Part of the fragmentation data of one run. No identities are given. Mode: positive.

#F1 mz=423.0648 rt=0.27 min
185.0417 [206]
203.0526 [861]
204.0572 [49]
217.0681 [81]
231.0837 [34]
244.0799 [184]
245.0634 [773]
246.0679 [51]
247.0776 [127]
365.1064 [999]
366.1117 [93]
367.1133 [24]

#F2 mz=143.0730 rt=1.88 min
77.0411 [29]
89.0390 [90]
90.0470 [90]
91.0553 [51]
102.0462 [24]
115.0541 [999]
116.0604 [247]
117.0575 [301]
118.0629 [59]
126.0291 [29]
126.0447 [35]
127.0563 [33]
128.0493 [105]
129.0457 [51]
140.0467 [40]
141.0538 [80]
143.0728 [974]

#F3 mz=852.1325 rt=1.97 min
158.0966 [224]
188.0703 [46]
214.0863 [180]
215.0900 [27]
231.1128 [999]
232.1161 [147]
622.0302 [459]
623.0314 [77]

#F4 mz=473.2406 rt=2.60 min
130.0650 [52]
144.0799 [41]
146.0609 [21]
154.0649 [22]
157.0877 [21]
158.0964 [807]
159.1000 [120]
168.0814 [74]
185.1069 [27]
188.0703 [215]
189.0730 [36]
214.0863 [502]
215.0884 [75]
231.1130 [999]
232.1154 [155]

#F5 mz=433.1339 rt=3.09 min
84.0818 [43]
86.0959 [139]
99.0440 [36]
109.0259 [38]
110.0717 [35]
127.0387 [999]
128.0427 [80]
130.0524 [37]
137.0446 [35]
138.0576 [38]
145.0516 [42]
157.1355 [100]
164.0675 [34]
176.0743 [56]
187.1172 [32]
212.1050 [32]
224.0936 [50]
227.0843 [34]
230.1395 [41]
246.1087 [33]
254.1302 [35]
303.1272 [43]
311.1457 [31]
313.1230 [32]
346.1467 [31]
373.1906 [39]
413.1321 [41]
431.1779 [56]

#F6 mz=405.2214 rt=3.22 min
84.0818 [49]
120.0796 [79]
144.0795 [49]
144.1013 [257]
150.0904 [93]
164.1048 [52]
166.0869 [50]
180.0996 [85]
184.0772 [50]
185.0829 [76]
186.0879 [53]
194.1152 [45]
198.1100 [170]
210.1116 [73]
212.1257 [114]
216.1216 [999]
217.1235 [96]
230.1368 [188]
236.0897 [177]
254.1027 [104]
270.1296 [62]
321.1784 [225]
323.1956 [216]
342.1531 [83]
357.1838 [50]
369.2024 [178]
371.2168 [58]
403.1866 [184]

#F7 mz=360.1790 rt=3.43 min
86.0961 [23]
166.0633 [142]
168.0795 [87]
170.0590 [64]
184.0744 [65]
185.0812 [135]
186.0909 [118]
211.0981 [58]
246.1101 [29]
254.1529 [125]
255.1569 [27]
298.1429 [202]
299.1499 [999]
300.1552 [302]
301.1582 [59]
360.1794 [977]

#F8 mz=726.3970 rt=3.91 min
183.1446 [22]
189.0835 [34]
203.1359 [24]
211.1414 [54]
217.0797 [101]
300.1890 [147]
301.1899 [26]
308.1937 [62]
312.1539 [33]
330.1645 [62]
368.1779 [57]
397.2406 [999]
398.2430 [233]
399.2168 [26]
399.2453 [37]
427.2133 [34]
510.3222 [48]
511.3242 [20]
637.3502 [30]
638.3566 [21]
724.2963 [23]
726.3988 [44]

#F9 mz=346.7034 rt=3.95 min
84.0808 [31]
85.0396 [35]
89.0598 [46]
99.0421 [51]
111.0427 [29]
113.1065 [52]
129.0566 [26]
130.0614 [69]
133.0847 [59]
141.1010 [233]
142.1019 [26]
143.0711 [110]
144.0750 [116]
145.0293 [26]
155.0697 [36]
156.0784 [49]
158.0948 [999]
159.0975 [163]
168.0794 [204]
169.0816 [46]
170.0569 [81]
170.0941 [114]
184.0755 [43]
185.1049 [139]
186.1095 [46]
196.0733 [68]
206.1154 [26]
221.0991 [28]

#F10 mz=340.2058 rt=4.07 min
85.0379 [27]
86.0933 [41]
105.0690 [28]
113.1038 [57]
127.0370 [31]
130.0636 [92]
132.0809 [37]
132.0993 [26]
141.1003 [268]
143.0714 [131]
144.0777 [130]
146.0576 [34]
156.0770 [56]
158.0943 [999]
159.0902 [51]
168.0784 [193]
170.0604 [56]
170.0948 [195]
184.0714 [40]
185.1066 [137]
187.1211 [47]
192.1017 [38]
196.0751 [48]
234.1134 [27]
250.1346 [52]
278.1397 [24]

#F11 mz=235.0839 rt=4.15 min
180.0815 [33]
205.0722 [59]
206.0815 [999]
207.0881 [660]
208.0913 [80]
235.0834 [799]

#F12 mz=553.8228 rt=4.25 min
87.0419 [149]
89.0583 [420]
95.0493 [74]
111.0429 [193]
113.0593 [81]
131.0693 [107]
133.0847 [999]
137.0590 [132]
151.0933 [134]
155.0690 [262]
175.0932 [81]
177.1104 [383]
195.1207 [191]
199.0952 [157]
221.1351 [100]
239.1455 [197]
243.1182 [116]
283.1711 [116]
287.1460 [98]
305.1507 [70]
327.1974 [144]
331.1707 [99]
349.1806 [75]
371.2263 [122]
375.1991 [93]
393.2042 [91]
437.2297 [83]
439.3531 [90]

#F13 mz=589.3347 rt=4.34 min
87.0433 [136]
89.0579 [688]
95.0487 [104]
111.0405 [108]
113.0592 [130]
133.0836 [999]
155.0679 [171]
177.1106 [329]
188.0681 [101]
194.1154 [211]
195.1206 [153]
217.1027 [107]
222.1077 [98]
243.1225 [116]
287.1441 [112]
305.1508 [94]
323.1709 [295]
349.1783 [99]
371.2227 [88]
393.2011 [140]
406.1003 [156]
409.1676 [108]
437.2343 [123]
558.0147 [107]
586.2656 [107]
586.2988 [199]
587.2347 [134]
587.2942 [89]

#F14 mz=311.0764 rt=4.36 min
92.0483 [163]
108.0427 [368]
109.0464 [24]
110.0588 [40]
120.0541 [20]
125.0567 [25]
127.0480 [47]
141.0507 [45]
154.0585 [125]
155.0656 [79]
156.0089 [423]
156.0746 [999]
157.0124 [29]
157.0777 [63]
158.0049 [23]
173.0561 [86]
218.0197 [86]
230.0769 [43]
245.0991 [127]
311.0761 [183]

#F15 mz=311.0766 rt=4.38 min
92.0482 [178]
108.0432 [343]
109.0454 [30]
110.0582 [33]
120.0524 [20]
125.0541 [20]
127.0469 [38]
141.0503 [45]
154.0584 [115]
155.0650 [82]
156.0091 [436]
156.0741 [999]
157.0113 [25]
157.0766 [54]
173.0558 [95]
218.0204 [85]
225.0966 [25]
230.0766 [50]
245.0993 [136]
311.0756 [169]

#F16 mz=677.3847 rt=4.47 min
87.0428 [137]
89.0580 [594]
99.0428 [49]
111.0426 [69]
113.0585 [98]
131.0697 [97]
133.0839 [999]
134.0864 [85]
137.0565 [123]
155.0686 [83]
175.0933 [50]
177.1098 [500]
199.0966 [62]
239.1444 [119]
243.1206 [64]
283.1734 [83]
287.1462 [81]
305.1519 [50]
331.1667 [104]
393.2049 [106]
419.2248 [67]
437.2259 [61]
463.2399 [56]
481.2541 [85]
525.2807 [70]
569.3043 [67]
674.3447 [143]
674.8458 [90]

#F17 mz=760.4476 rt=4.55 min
87.0421 [90]
89.0583 [396]
113.0576 [53]
131.0676 [89]
133.0837 [999]
134.0865 [80]
137.0569 [73]
155.0684 [93]
175.0942 [91]
177.1096 [490]
195.1208 [62]
199.0928 [85]
221.1352 [81]
239.1441 [110]
243.1192 [82]
283.1724 [115]
287.1428 [103]
327.1964 [94]
331.1696 [95]
349.1788 [61]
371.2215 [99]
375.1968 [76]
393.2041 [55]
415.2474 [66]
419.2197 [82]
463.2459 [70]
481.2542 [80]
525.2783 [64]

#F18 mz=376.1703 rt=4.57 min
81.0323 [81]
101.0207 [61]
114.0530 [143]
127.0361 [50]
134.0580 [54]
137.0572 [397]
138.0601 [58]
140.0674 [77]
147.0433 [52]
165.0542 [44]
182.1150 [56]
184.1304 [67]
189.0872 [54]
190.1203 [309]
191.1223 [78]
193.0466 [186]
194.0784 [999]
195.0838 [89]
208.1302 [58]
230.1106 [73]
259.1628 [251]
263.1251 [73]
272.1248 [75]
276.1496 [131]
280.1505 [59]
290.1322 [45]
308.1436 [107]
376.1693 [551]

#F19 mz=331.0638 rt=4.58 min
149.0583 [209]
183.0528 [160]
195.0528 [121]
206.1161 [92]
211.0469 [194]
213.0600 [126]
219.0868 [214]
221.0684 [123]
222.0757 [126]
223.0811 [128]
229.0549 [181]
237.0983 [154]
239.0772 [104]
240.0827 [91]
247.0817 [261]
251.0779 [441]
252.0792 [94]
265.0935 [999]
266.0956 [185]
275.0797 [293]
283.1025 [299]
287.0725 [99]
293.0883 [985]
294.0915 [195]
311.0980 [453]
311.1375 [98]
312.1024 [94]
331.0656 [226]

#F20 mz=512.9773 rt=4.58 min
89.0580 [93]
110.0695 [39]
133.0829 [133]
137.0571 [277]
138.0620 [36]
177.1093 [34]
207.1210 [20]
235.1149 [575]
236.1195 [103]
511.2833 [999]

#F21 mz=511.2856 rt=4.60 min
89.0588 [31]
110.0700 [38]
133.0848 [38]
137.0580 [328]
138.0606 [27]
151.0710 [13]
162.0989 [17]
166.0578 [27]
177.1103 [21]
207.1203 [32]
235.1157 [657]
236.1178 [73]
386.2371 [17]
508.1924 [14]
509.2093 [17]
511.2841 [999]

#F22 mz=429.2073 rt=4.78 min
137.0578 [999]
152.0542 [306]
153.0394 [305]
154.0224 [43]
179.0651 [105]
247.0856 [90]
265.0886 [42]
288.1181 [53]
429.2015 [77]

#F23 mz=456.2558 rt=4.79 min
136.0609 [96]
137.0578 [122]
180.0855 [648]
181.0853 [42]
206.0801 [38]
456.2552 [999]

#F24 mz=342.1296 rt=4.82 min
117.0316 [94]
145.0268 [696]
146.0300 [73]
149.0569 [110]
150.0609 [21]
177.0526 [999]
178.0561 [79]

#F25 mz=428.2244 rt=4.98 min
137.0573 [330]
138.0583 [47]
152.0556 [999]
153.0563 [113]
331.0672 [263]
332.0559 [53]
428.2271 [208]

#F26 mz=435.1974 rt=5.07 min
137.0568 [90]
159.0267 [50]
166.1186 [59]
167.1230 [46]
296.1620 [182]
297.1659 [65]
298.1724 [46]
299.1562 [48]
420.1674 [55]
435.1953 [999]

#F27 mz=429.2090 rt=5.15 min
110.0336 [45]
136.0126 [28]
137.0581 [633]
138.0618 [60]
153.0391 [999]
154.0235 [70]
154.0409 [67]
179.0689 [104]
429.2082 [22]

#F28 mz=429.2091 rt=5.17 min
110.0337 [43]
137.0580 [537]
138.0626 [57]
150.0766 [107]
153.0396 [999]
154.0242 [76]
167.0690 [23]
179.0672 [46]
426.2474 [28]

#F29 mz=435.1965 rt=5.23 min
137.0581 [27]
159.0258 [135]
160.0260 [13]
179.0726 [20]
185.0410 [24]
229.0768 [10]
255.1202 [25]
420.1744 [40]
421.1682 [16]
435.1969 [999]

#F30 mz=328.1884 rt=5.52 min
93.0578 [42]
106.0623 [24]
108.0432 [15]
130.9984 [16]
134.0576 [74]
135.0664 [140]
137.0579 [157]
148.0744 [552]
148.1109 [175]
149.0601 [35]
149.0780 [84]
149.1169 [16]
162.0920 [100]
163.0967 [20]
176.1035 [35]
178.1218 [387]
179.1249 [31]
184.9904 [20]
190.1211 [77]
191.1289 [40]
192.1373 [65]
229.1096 [16]
242.0834 [24]
243.0847 [16]
257.1015 [18]
270.1118 [32]
313.1610 [23]
328.1888 [999]

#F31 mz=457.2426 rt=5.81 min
110.0352 [35]
137.0587 [548]
138.0608 [33]
153.0395 [999]
154.0256 [61]
169.1545 [23]
179.0696 [115]
180.0757 [22]
457.2413 [32]

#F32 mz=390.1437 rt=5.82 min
192.0815 [21]
205.0737 [21]
219.0906 [185]
220.0926 [41]
247.0857 [999]
248.0892 [169]
249.0931 [21]
265.0964 [844]
266.0990 [122]
275.0810 [58]
276.0836 [22]
293.0909 [260]
294.0934 [43]
388.3201 [54]
390.1438 [60]

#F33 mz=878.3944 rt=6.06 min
308.1245 [999]
309.1277 [184]
310.1321 [22]
326.1348 [153]
327.1392 [24]
593.2586 [23]

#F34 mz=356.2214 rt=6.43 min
93.0544 [15]
107.0849 [11]
131.0527 [9]
134.0590 [42]
135.0667 [39]
137.0603 [140]
138.0668 [12]
148.0752 [188]
149.0780 [34]
162.0908 [22]
163.0970 [8]
176.1052 [9]
176.1429 [59]
178.1555 [10]
190.1251 [15]
203.0264 [8]
204.1366 [19]
205.1434 [9]
206.1536 [174]
207.1580 [28]
218.1553 [39]
219.1530 [10]
220.1693 [36]
229.1108 [8]
257.0988 [13]
270.1103 [11]
341.1955 [16]
356.2216 [999]

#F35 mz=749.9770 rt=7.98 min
89.0610 [126]
133.0865 [267]
137.0617 [54]
177.1143 [96]
283.1808 [43]
283.2636 [999]
284.2684 [177]
285.2780 [40]
375.2059 [40]
393.2126 [103]
437.2384 [81]
481.2592 [80]
525.2872 [55]

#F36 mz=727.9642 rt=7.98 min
89.0601 [66]
131.0739 [49]
133.0859 [232]
177.1155 [138]
243.1230 [59]
283.2654 [999]
284.2703 [280]
305.1637 [57]
311.2964 [52]
349.1850 [52]
375.2061 [78]
437.2349 [82]

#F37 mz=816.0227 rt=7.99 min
89.0588 [66]
133.0864 [261]
137.0622 [29]
177.1134 [109]
184.0755 [224]
221.1409 [30]
239.2394 [36]
243.1253 [48]
283.1710 [30]
283.2659 [999]
284.2687 [172]
285.2720 [34]
287.1490 [44]
305.1580 [65]
331.1816 [30]
349.1864 [46]
371.2385 [36]
393.2093 [52]
419.2291 [32]
437.2381 [40]
481.2606 [51]
525.2855 [33]
569.3148 [32]
752.9520 [28]

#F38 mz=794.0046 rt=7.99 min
89.0607 [77]
90.0624 [27]
133.0874 [199]
177.1120 [87]
184.0753 [53]
195.1236 [32]
239.2369 [36]
283.2659 [999]
284.2711 [176]
287.1473 [31]
305.1573 [52]
331.1797 [39]
349.1872 [30]
375.2077 [43]
393.2090 [29]
406.2385 [150]
407.2425 [89]
415.2505 [31]
437.2415 [50]
481.2662 [47]
525.2834 [29]
525.3080 [36]
569.3137 [46]

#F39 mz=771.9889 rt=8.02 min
89.0621 [78]
133.0870 [202]
177.1149 [97]
184.0743 [134]
203.0574 [23]
239.2352 [27]
283.1781 [30]
283.2646 [999]
284.2692 [175]
287.1483 [53]
305.1679 [41]
331.1723 [28]
349.1832 [34]
384.2552 [62]
385.2598 [72]
406.2353 [21]
437.2347 [35]
481.2657 [55]
482.2558 [25]
686.9183 [23]

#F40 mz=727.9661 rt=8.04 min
89.0600 [91]
95.0507 [23]
99.0456 [25]
133.0859 [194]
137.0604 [26]
155.0699 [49]
177.1141 [88]
195.1202 [22]
199.0993 [26]
239.1495 [28]
239.2422 [30]
243.1264 [25]
261.1342 [26]
283.1783 [47]
283.2654 [999]
284.2669 [173]
287.1529 [37]
305.1565 [37]
331.1828 [26]
353.2233 [21]
393.2154 [44]
437.2397 [26]
481.2646 [68]

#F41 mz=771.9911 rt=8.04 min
81.0691 [21]
89.0601 [84]
95.0503 [21]
131.0763 [20]
133.0867 [216]
137.0620 [25]
155.0719 [28]
175.0989 [22]
177.1118 [46]
184.0742 [79]
195.1200 [23]
217.1065 [27]
239.2444 [40]
261.1351 [39]
283.1849 [27]
283.2639 [999]
284.2682 [268]
285.2686 [36]
287.1538 [30]
327.2953 [22]
331.1758 [34]
393.2128 [32]
394.2118 [25]
437.2358 [46]
481.2690 [36]
525.2911 [39]

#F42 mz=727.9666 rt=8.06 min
89.0595 [69]
111.0436 [22]
131.0735 [50]
133.0865 [139]
177.1091 [48]
199.0961 [23]
217.1051 [20]
239.2384 [46]
255.2403 [22]
261.1346 [21]
283.2647 [999]
284.2685 [221]
287.1507 [36]
305.1556 [25]
331.1681 [25]
349.1838 [22]
375.2039 [31]
393.2108 [22]
437.2405 [45]
481.2670 [40]
499.3607 [27]

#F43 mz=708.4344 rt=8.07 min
87.0447 [27]
89.0608 [38]
133.0863 [140]
137.0581 [31]
151.0928 [30]
177.1163 [52]
243.1217 [27]
283.2646 [999]
284.2678 [197]
285.2699 [29]
287.1555 [54]
305.1598 [42]
365.1077 [45]
393.2102 [53]
437.2331 [71]
463.2544 [26]
481.2668 [39]
525.2947 [30]
543.3909 [25]
705.4229 [128]
705.9216 [61]
706.4185 [81]
706.4728 [39]
708.4307 [883]

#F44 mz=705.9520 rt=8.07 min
89.0586 [70]
133.0865 [158]
137.0592 [29]
177.1128 [103]
178.1158 [29]
195.1207 [23]
239.2396 [58]
243.1231 [21]
283.1823 [24]
283.2650 [999]
284.2678 [158]
287.1495 [35]
327.1979 [25]
365.1036 [52]
375.2090 [32]
393.2092 [24]
437.2409 [45]
481.2638 [36]
503.3026 [24]

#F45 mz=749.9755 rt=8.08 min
89.0606 [71]
133.0878 [110]
137.0618 [30]
177.1139 [38]
195.1227 [22]
239.2356 [35]
261.1324 [26]
283.2648 [999]
284.2679 [180]
331.1787 [24]
349.1881 [40]
375.2021 [28]
437.2334 [28]
481.2681 [32]

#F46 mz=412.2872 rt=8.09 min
93.0572 [24]
134.0584 [18]
135.0645 [12]
137.0598 [47]
148.0775 [94]
162.0915 [16]
190.1201 [11]
218.1521 [11]
232.2067 [31]
260.2023 [14]
262.2182 [120]
263.2194 [29]
274.2170 [29]
276.2352 [38]
277.2361 [11]
397.2712 [11]
410.2681 [12]
412.2882 [999]

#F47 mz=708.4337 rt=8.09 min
89.0591 [47]
111.0435 [21]
133.0854 [77]
177.1139 [42]
217.1075 [19]
239.2379 [21]
283.2652 [842]
284.2680 [193]
287.1534 [19]
305.1559 [20]
331.1753 [28]
349.1851 [21]
393.2065 [39]
419.2185 [19]
437.2343 [42]
481.2652 [42]
499.3557 [20]
643.3920 [25]
686.4124 [24]
705.4173 [90]
705.9237 [42]
706.4210 [40]
706.4773 [25]
708.4311 [999]

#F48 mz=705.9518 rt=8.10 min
131.0678 [20]
133.0869 [174]
137.0597 [30]
155.0694 [24]
177.1147 [68]
239.2399 [21]
261.1358 [23]
283.2647 [999]
284.2694 [182]
287.1479 [32]
331.1738 [33]
365.1061 [46]
393.2204 [32]
437.2389 [21]
463.2545 [20]
481.2711 [25]
525.2919 [24]

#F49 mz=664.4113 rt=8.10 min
89.0610 [48]
133.0853 [131]
177.1151 [45]
239.2379 [47]
283.2658 [973]
284.2678 [170]
285.2698 [34]
292.0867 [34]
365.1068 [41]
393.2136 [42]
455.3392 [56]
622.0318 [246]
661.3906 [69]
661.8955 [102]
662.4047 [77]
662.8928 [42]
664.4052 [999]

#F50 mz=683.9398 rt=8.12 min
89.0603 [73]
133.0861 [145]
137.0608 [34]
177.1094 [27]
195.1193 [27]
199.0963 [23]
239.2323 [37]
243.1238 [33]
261.1315 [22]
283.1795 [23]
283.2648 [999]
284.2693 [194]
305.1610 [23]
311.2974 [21]
331.1811 [35]
334.1482 [25]
349.1835 [24]
393.2125 [34]
437.2398 [26]
481.2744 [33]
525.2924 [22]
622.0273 [43]

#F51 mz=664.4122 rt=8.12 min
89.0611 [86]
95.0830 [38]
109.1026 [36]
133.0855 [117]
283.1771 [34]
283.2654 [975]
284.2671 [237]
349.1861 [31]
365.1070 [60]
393.2241 [37]
437.2368 [30]
622.0334 [117]
661.3973 [107]
661.8954 [45]
662.3964 [42]
664.4045 [999]

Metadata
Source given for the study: food metagenome
Mass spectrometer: maXis
Material: food
Method: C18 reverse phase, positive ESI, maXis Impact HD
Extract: ethanol-water
Study: GFOP - Food - Plate1-26;28
